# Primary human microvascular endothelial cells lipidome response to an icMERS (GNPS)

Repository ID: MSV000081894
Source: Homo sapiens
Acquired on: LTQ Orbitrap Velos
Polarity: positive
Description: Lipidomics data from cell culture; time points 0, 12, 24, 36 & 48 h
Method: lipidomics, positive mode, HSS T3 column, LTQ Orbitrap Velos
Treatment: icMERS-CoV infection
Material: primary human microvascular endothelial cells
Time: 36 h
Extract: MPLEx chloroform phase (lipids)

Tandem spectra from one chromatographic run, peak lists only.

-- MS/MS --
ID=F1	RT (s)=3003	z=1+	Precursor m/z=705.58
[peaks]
124.9995 | 3
184.0730 | 100
185.0765 | 26
186.0772 | 10

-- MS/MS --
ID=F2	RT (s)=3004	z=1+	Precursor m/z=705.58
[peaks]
184.0244 | 100
185.0652 | 28
186.0550 | 10
686.6902 | 4
687.6434 | 13

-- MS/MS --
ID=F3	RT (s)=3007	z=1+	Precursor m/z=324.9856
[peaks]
95.1276 | 7
123.1251 | 12
125.0944 | 5
137.1242 | 10
151.1541 | 6
171.1614 | 5
185.1975 | 5
195.2143 | 5
199.1850 | 9
213.2005 | 8
227.2502 | 6
237.2964 | 7
241.2403 | 5
247.2998 | 4
255.1983 | 6
266.1201 | 4
268.2236 | 6
269.2013 | 31
279.3250 | 18
280.3281 | 17
282.2395 | 6
283.3497 | 6
289.3541 | 20
291.2845 | 8
293.1010 | 7
306.3463 | 22
307.2631 | 100
308.2294 | 7

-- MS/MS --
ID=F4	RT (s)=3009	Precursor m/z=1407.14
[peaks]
685.5803 | 3
703.5877 | 100
704.5446 | 57
717.6105 | 4
718.6045 | 2
886.6460 | 68
887.6414 | 43

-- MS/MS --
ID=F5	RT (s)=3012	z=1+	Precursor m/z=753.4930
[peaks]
146.9812 | 15
184.0729 | 100
185.0764 | 10
309.2751 | 3
547.4681 | 3
548.4764 | 5
569.4547 | 6
570.4565 | 8
648.4161 | 5
649.4260 | 32

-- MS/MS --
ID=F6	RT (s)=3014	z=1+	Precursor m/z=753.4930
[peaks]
184.1253 | 29
185.1739 | 4
361.4022 | 5
364.3531 | 10
379.3752 | 7
392.3748 | 5
393.3824 | 4
569.5587 | 4
570.5750 | 14
612.6984 | 10
621.4973 | 6
647.5964 | 5
648.7731 | 7
649.6429 | 27
655.7626 | 5
677.6299 | 4
680.5922 | 7
693.7795 | 15
694.6649 | 73
695.6024 | 14
697.6352 | 9
705.6052 | 7
706.6727 | 15
707.5879 | 100
735.1454 | 9
735.8112 | 14
736.6161 | 13
744.9078 | 6

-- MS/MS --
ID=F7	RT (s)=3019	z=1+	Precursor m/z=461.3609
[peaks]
85.1199 | 32
97.1321 | 3
141.1706 | 57
149.0058 | 13
155.1343 | 54
195.1447 | 5
289.1261 | 100
303.1019 | 84
303.7505 | 2
307.1725 | 28
321.2050 | 24

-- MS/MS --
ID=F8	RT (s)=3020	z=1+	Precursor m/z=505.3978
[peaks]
111.1151 | 3
123.1115 | 2
137.1737 | 7
153.1979 | 2
195.2354 | 4
197.1111 | 2
211.2374 | 3
217.1829 | 2
237.2317 | 3
323.3611 | 3
363.3118 | 2
379.4607 | 2
389.2432 | 3
393.4281 | 2
403.4592 | 3
429.4850 | 2
431.4040 | 8
432.3586 | 4
447.4757 | 6
448.9123 | 4
461.4992 | 3
469.5474 | 9
487.4835 | 100
488.4879 | 15

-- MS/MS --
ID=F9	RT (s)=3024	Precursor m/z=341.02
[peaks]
91.0567 | 1
95.0850 | 1
97.1004 | 1
109.1008 | 1
324.9857 | 35
326.9663 | 1
341.0168 | 100

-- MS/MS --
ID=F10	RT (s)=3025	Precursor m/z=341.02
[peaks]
103.0273 | 4
109.1363 | 8
137.1432 | 4
183.1122 | 4
237.2709 | 4
239.0996 | 4
241.1802 | 3
263.3082 | 3
266.7392 | 4
269.2982 | 4
281.1965 | 6
285.1702 | 18
296.3669 | 3
305.3805 | 3
324.9527 | 100
325.9675 | 52
326.9605 | 5

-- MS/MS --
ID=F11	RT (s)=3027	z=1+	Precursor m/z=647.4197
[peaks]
479.2339 | 4
535.2962 | 25
591.3589 | 46
647.4210 | 100

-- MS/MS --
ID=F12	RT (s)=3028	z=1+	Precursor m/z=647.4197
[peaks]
479.3102 | 3
535.3513 | 11
591.4461 | 100
592.1234 | 3

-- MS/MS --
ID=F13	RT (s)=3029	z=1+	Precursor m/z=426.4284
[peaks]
104.1069 | 2
116.0699 | 5
116.1077 | 4
121.0488 | 2
146.0821 | 4
212.0108 | 2
340.3811 | 3
356.3791 | 4
370.3000 | 2
378.4080 | 8
384.3831 | 52
396.4185 | 81
408.4190 | 100
417.2402 | 2
426.4288 | 52

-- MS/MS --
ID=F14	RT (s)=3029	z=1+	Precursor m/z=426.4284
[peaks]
146.0732 | 3
283.2652 | 2
313.3314 | 2
368.4438 | 2
370.3554 | 5
384.4349 | 27
391.4807 | 6
394.4284 | 2
408.4755 | 94
409.4042 | 100

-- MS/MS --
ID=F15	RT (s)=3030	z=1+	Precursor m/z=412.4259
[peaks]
300.3271 | 34
301.3308 | 7
326.3906 | 2
352.4023 | 3
370.4123 | 4
382.4321 | 2
394.4282 | 100
395.3854 | 9

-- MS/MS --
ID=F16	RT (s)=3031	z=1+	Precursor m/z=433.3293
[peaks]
85.0946 | 46
109.0940 | 4
123.1233 | 5
127.1278 | 71
137.1722 | 4
141.1647 | 76
149.0305 | 29
151.1756 | 4
165.1739 | 4
167.1176 | 5
181.2290 | 3
205.2134 | 5
247.2912 | 5
275.1732 | 90
289.1170 | 100
293.1732 | 32
307.2029 | 31
335.4062 | 6
343.0741 | 8
344.1955 | 7
345.0869 | 24
363.0990 | 8
375.4440 | 7
377.2299 | 16
397.4442 | 4
414.4789 | 4
415.4288 | 67
416.3423 | 6

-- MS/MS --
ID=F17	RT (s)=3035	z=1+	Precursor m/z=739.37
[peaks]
93.0700 | 2
95.0852 | 4
97.1005 | 2
98.9837 | 5
107.0853 | 3
109.1008 | 4
121.1009 | 4
123.1164 | 2
124.9994 | 3
135.1165 | 5
155.0102 | 31
184.0730 | 100
185.0765 | 10
195.0418 | 2
211.0363 | 17
265.2520 | 5
401.2445 | 5
598.4957 | 3
648.4221 | 8

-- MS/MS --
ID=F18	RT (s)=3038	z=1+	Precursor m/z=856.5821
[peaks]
184.0134 | 100
309.2968 | 3
671.6020 | 5
797.3547 | 2
838.6273 | 11
839.6390 | 2

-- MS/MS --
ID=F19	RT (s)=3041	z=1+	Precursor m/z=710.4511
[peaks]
184.0731 | 100
185.0766 | 46
186.0773 | 52
187.0805 | 12
311.2938 | 5
325.2740 | 2

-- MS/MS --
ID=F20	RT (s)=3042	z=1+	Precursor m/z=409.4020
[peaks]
95.0851 | 61
97.0642 | 20
97.1007 | 80
99.0798 | 17
107.0853 | 20
109.1010 | 100
111.0805 | 21
111.1163 | 65
121.1010 | 33
123.1166 | 78
125.0961 | 16
125.1322 | 31
135.1164 | 21
137.1320 | 50
139.1118 | 16
149.1320 | 32
151.1477 | 22
163.1474 | 28
165.1625 | 18
167.1428 | 15
177.1634 | 17
191.1792 | 18
351.3600 | 18
366.4082 | 26
367.2296 | 20
373.3809 | 18
381.3974 | 13
391.3922 | 41

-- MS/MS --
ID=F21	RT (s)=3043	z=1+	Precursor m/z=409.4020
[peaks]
97.1287 | 3
109.1051 | 3
123.1044 | 4
139.1348 | 3
153.1342 | 3
177.2246 | 2
185.0818 | 3
191.2336 | 3
199.1661 | 3
213.2492 | 4
223.2267 | 2
227.2001 | 5
237.2156 | 2
241.2870 | 4
265.3080 | 3
269.2658 | 8
283.2010 | 11
297.2930 | 8
311.3255 | 7
325.3111 | 9
339.4162 | 6
351.4259 | 6
353.3810 | 7
359.4164 | 2
367.4238 | 4
373.3763 | 14
391.4120 | 100
392.4380 | 9

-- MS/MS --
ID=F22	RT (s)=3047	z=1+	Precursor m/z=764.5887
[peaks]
184.0394 | 63
577.6740 | 6
578.6908 | 7
579.5945 | 100
623.5393 | 69
705.7551 | 4
706.5951 | 99
729.6158 | 2
746.0846 | 3
746.8034 | 5
747.7650 | 5

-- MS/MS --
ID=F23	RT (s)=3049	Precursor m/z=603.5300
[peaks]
93.0695 | 1
95.0850 | 12
97.1007 | 6
107.0850 | 2
109.1008 | 9
111.0797 | 1
111.1164 | 4
113.0959 | 1
121.1008 | 8
123.1165 | 4
135.1166 | 9
137.1321 | 2
139.1117 | 1
149.1321 | 4
151.1478 | 2
153.1268 | 1
163.1479 | 3
165.1636 | 2
167.1425 | 1
177.1632 | 1
179.1793 | 1
191.1789 | 1
247.2416 | 6
263.2362 | 1
265.2518 | 21
321.2769 | 1
585.5134 | 1
603.5323 | 100

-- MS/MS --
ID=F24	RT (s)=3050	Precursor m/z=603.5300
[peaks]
135.1687 | 7
149.1553 | 9
153.1090 | 4
209.2063 | 3
219.2657 | 3
237.1644 | 3
247.2467 | 18
265.2339 | 100
266.2355 | 7
319.3851 | 6
321.3091 | 26
339.3170 | 4
341.3259 | 8
477.2357 | 3
511.6848 | 2
516.5894 | 3
527.5040 | 2
529.5805 | 17
530.5905 | 4
543.5966 | 3
545.5566 | 7
546.8470 | 3
547.5496 | 9
557.7018 | 4
567.4962 | 7
568.3920 | 3
585.6125 | 47
586.4967 | 5

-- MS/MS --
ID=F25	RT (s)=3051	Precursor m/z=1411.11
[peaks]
686.7501 | 2
703.6920 | 46
704.6908 | 54
705.7158 | 16
706.6811 | 58
707.6474 | 70
708.6534 | 17
717.6615 | 2
718.7009 | 3
720.6644 | 7
721.6917 | 7
722.7337 | 2
887.8344 | 3
889.7159 | 68
890.7571 | 100
891.7537 | 28

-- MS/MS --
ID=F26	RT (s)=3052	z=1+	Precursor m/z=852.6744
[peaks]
184.0731 | 10
227.2002 | 97
255.2315 | 72
283.2626 | 100

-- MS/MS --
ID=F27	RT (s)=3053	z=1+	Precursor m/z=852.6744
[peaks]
227.1885 | 64
255.2255 | 56
283.2794 | 100
415.3853 | 3
667.6100 | 3
793.7519 | 2
834.7023 | 6
835.7928 | 4

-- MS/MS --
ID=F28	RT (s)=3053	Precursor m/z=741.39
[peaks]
124.9994 | 3
146.9814 | 2
155.0100 | 10
162.9552 | 4
184.0729 | 100
185.0764 | 11
211.0363 | 5

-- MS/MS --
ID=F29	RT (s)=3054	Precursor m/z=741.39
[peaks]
184.0615 | 42
185.1113 | 6
266.2867 | 2
365.4222 | 2
503.3087 | 3
558.6047 | 4
600.7160 | 4
604.5833 | 2
678.3767 | 11
681.4462 | 5
682.5548 | 84
683.6087 | 3
696.5465 | 2
722.6453 | 3
724.3016 | 100

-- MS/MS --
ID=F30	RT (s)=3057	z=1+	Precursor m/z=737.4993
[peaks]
100.0352 | 6
104.1035 | 7
127.0015 | 5
134.0878 | 5
184.0730 | 100
185.0760 | 10
208.1824 | 6
212.9560 | 6
307.7423 | 6
364.8761 | 6
384.3520 | 6
411.0039 | 6
468.9980 | 6
536.1643 | 6
549.3082 | 12
605.3703 | 26
657.3974 | 6
661.4371 | 24
666.8637 | 7
682.3893 | 6
690.5734 | 5
719.8869 | 6

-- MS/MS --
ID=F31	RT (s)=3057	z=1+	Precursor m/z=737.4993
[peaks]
184.0763 | 17
451.5187 | 2
482.4669 | 2
551.8699 | 6
552.5556 | 60
609.1394 | 3
639.5274 | 6
650.4536 | 5
677.5493 | 2
678.8817 | 7
679.5803 | 100
681.1068 | 6
692.5852 | 2
702.6528 | 2
713.8083 | 2
717.5502 | 5
718.7397 | 4
719.6851 | 7
720.5398 | 8
727.9407 | 4

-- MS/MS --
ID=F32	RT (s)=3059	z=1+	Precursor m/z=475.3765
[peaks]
85.0958 | 21
99.0949 | 33
113.0998 | 18
127.1672 | 3
141.1253 | 43
149.0535 | 8
155.1111 | 31
169.1840 | 24
192.0645 | 2
193.1732 | 2
233.1514 | 3
288.1229 | 3
289.1440 | 56
303.1322 | 31
307.1973 | 32
317.0918 | 41
321.1815 | 19
335.2269 | 18
349.3923 | 3
363.1716 | 9
377.4562 | 3
391.3760 | 3
405.4435 | 3
417.3406 | 7
419.2296 | 100
420.1291 | 2
457.3830 | 34
458.3959 | 4

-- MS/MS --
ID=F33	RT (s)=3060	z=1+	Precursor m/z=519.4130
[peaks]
109.0748 | 3
123.1228 | 6
139.0659 | 2
151.1536 | 5
191.1859 | 4
193.1936 | 3
249.2275 | 2
265.1207 | 2
279.3348 | 2
291.3288 | 2
347.2822 | 2
365.3508 | 3
375.4494 | 3
393.3759 | 5
403.3165 | 3
435.5167 | 3
459.5122 | 4
461.4107 | 7
462.2601 | 3
463.4273 | 16
475.7476 | 2
483.5151 | 10
485.5143 | 2
491.4750 | 3
501.5004 | 100
502.4665 | 12
503.1237 | 2

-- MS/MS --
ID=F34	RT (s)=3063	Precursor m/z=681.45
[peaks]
119.0852 | 2
281.2470 | 2
494.2528 | 2
495.2578 | 3
497.2713 | 3
549.3115 | 3
550.3151 | 16
551.3180 | 38
552.3298 | 3
553.3340 | 7
605.3762 | 2
606.3781 | 20
607.3804 | 100
609.3967 | 4
625.3918 | 3
663.4435 | 93
681.4440 | 7

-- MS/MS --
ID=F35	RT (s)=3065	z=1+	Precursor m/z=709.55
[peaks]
124.9995 | 3
184.0730 | 100
185.0765 | 36
186.0773 | 30
187.0808 | 4

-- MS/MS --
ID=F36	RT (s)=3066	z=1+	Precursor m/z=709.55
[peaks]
184.0504 | 100
185.0625 | 44
186.0733 | 32
187.0735 | 5
653.4667 | 3
691.6889 | 2

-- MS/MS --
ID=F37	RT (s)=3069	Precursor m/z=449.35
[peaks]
85.1052 | 17
100.0793 | 5
123.1499 | 7
137.1060 | 4
141.1131 | 30
142.1344 | 21
143.1707 | 6
149.1318 | 4
150.0453 | 3
151.0928 | 5
155.1834 | 3
163.1635 | 3
165.1804 | 4
189.2289 | 5
267.2981 | 3
289.2137 | 11
290.2137 | 38
291.1671 | 36
307.3069 | 4
308.2295 | 11
309.1942 | 19
344.9765 | 5
361.3705 | 3
393.4232 | 4
413.5013 | 23
431.4331 | 79
433.0567 | 100
433.7614 | 4

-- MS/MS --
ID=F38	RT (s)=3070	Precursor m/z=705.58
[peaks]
184.0730 | 100
185.0765 | 29
186.0772 | 11

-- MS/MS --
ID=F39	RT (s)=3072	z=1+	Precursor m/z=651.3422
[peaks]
277.2528 | 9
295.2890 | 71
322.0316 | 34
371.0577 | 3
594.4583 | 8
595.4558 | 32
632.7335 | 4
634.2712 | 100

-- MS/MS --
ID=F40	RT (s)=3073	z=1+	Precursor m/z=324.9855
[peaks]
83.0759 | 7
97.1314 | 4
123.0792 | 7
125.1093 | 6
165.1044 | 7
169.1688 | 4
171.1712 | 7
181.1955 | 5
192.1730 | 4
193.1945 | 6
198.0746 | 3
199.1958 | 3
211.2447 | 7
212.2673 | 6
213.2354 | 6
239.2197 | 6
241.2636 | 8
265.2791 | 9
266.1990 | 3
267.2280 | 21
269.2733 | 20
279.2414 | 22
280.2103 | 15
282.2417 | 3
283.3412 | 5
289.2617 | 29
295.3097 | 3
307.3068 | 100

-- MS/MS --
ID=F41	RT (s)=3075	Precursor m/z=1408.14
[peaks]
685.7387 | 2
686.6615 | 3
703.6661 | 82
704.6450 | 100
705.6355 | 35
717.6376 | 3
718.7078 | 4
886.6880 | 49
887.7368 | 77
888.7241 | 28

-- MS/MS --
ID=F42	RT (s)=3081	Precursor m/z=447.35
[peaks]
85.1112 | 16
99.0834 | 12
141.1194 | 49
149.0181 | 4
289.1183 | 59
307.1429 | 23
342.9930 | 3
431.0367 | 100

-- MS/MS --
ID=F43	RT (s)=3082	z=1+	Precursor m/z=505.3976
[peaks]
123.0694 | 3
179.1632 | 3
191.2340 | 3
195.1324 | 2
221.1568 | 3
251.2586 | 3
253.2092 | 2
263.3176 | 2
267.3061 | 2
291.2416 | 2
295.3321 | 5
298.3482 | 4
349.3928 | 2
377.4138 | 3
389.3885 | 3
392.9202 | 2
435.4624 | 3
445.4834 | 6
447.4607 | 4
449.4959 | 15
459.4909 | 5
460.5234 | 5
464.0971 | 2
473.5735 | 3
475.5662 | 6
487.4952 | 100
488.4675 | 35
497.1178 | 4

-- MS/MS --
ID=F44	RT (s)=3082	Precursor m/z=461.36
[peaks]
113.1178 | 4
149.0181 | 13
177.1528 | 2
195.1845 | 8
289.2554 | 44
302.0806 | 4
303.2826 | 43
307.2692 | 18
321.2224 | 12
443.6597 | 3
445.1352 | 100

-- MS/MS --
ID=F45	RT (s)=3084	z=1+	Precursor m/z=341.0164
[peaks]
83.1041 | 3
95.0937 | 9
97.0536 | 7
123.1058 | 6
125.0254 | 2
137.1569 | 4
283.3398 | 3
285.3430 | 17
305.1729 | 4
323.3932 | 15
324.9680 | 100
326.0005 | 67
327.1114 | 5

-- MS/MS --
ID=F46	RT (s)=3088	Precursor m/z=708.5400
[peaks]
184.0729 | 100
185.0764 | 25
186.0771 | 10
708.5432 | 2

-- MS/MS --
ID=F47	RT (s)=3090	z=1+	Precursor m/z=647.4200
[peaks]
479.2335 | 11
535.2961 | 72
591.3587 | 100
647.4210 | 69

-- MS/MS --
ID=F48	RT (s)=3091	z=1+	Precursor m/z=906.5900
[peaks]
184.1244 | 9
297.3166 | 17
310.3014 | 24
311.3214 | 13
342.3432 | 10
355.3953 | 14
429.2925 | 12
564.5154 | 15
577.6785 | 14
627.5858 | 18
680.5663 | 8
684.6693 | 9
685.4381 | 16
702.6887 | 10
714.0638 | 8
759.2905 | 17
778.4816 | 14
806.9092 | 18
830.0839 | 17
839.0043 | 11
841.7729 | 8
848.8074 | 17
850.6782 | 9
856.8929 | 10
871.5704 | 12
872.6297 | 10
888.9712 | 100
889.8356 | 27

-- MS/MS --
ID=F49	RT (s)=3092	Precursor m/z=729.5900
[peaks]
184.0751 | 100
546.5060 | 5
669.5429 | 6
670.5222 | 46
711.6710 | 16

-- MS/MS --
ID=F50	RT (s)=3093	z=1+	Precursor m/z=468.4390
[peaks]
123.1166 | 2
311.2938 | 11
328.3204 | 15
368.3516 | 62
412.3776 | 3
468.4402 | 100

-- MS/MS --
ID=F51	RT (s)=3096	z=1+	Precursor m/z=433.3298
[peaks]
99.1112 | 18
109.0784 | 3
123.1531 | 5
127.0830 | 69
137.1626 | 6
141.1186 | 86
149.0811 | 25
167.0004 | 5
177.1994 | 3
181.1714 | 4
205.1819 | 5
275.1015 | 95
279.2253 | 4
288.1532 | 6
289.1278 | 100
293.2269 | 40
307.1631 | 33
321.1946 | 3
323.1226 | 4
337.3760 | 5
345.0807 | 10
363.4016 | 7
375.4191 | 7
377.3710 | 8
397.4198 | 4
414.4914 | 4
415.4143 | 58
416.2840 | 6
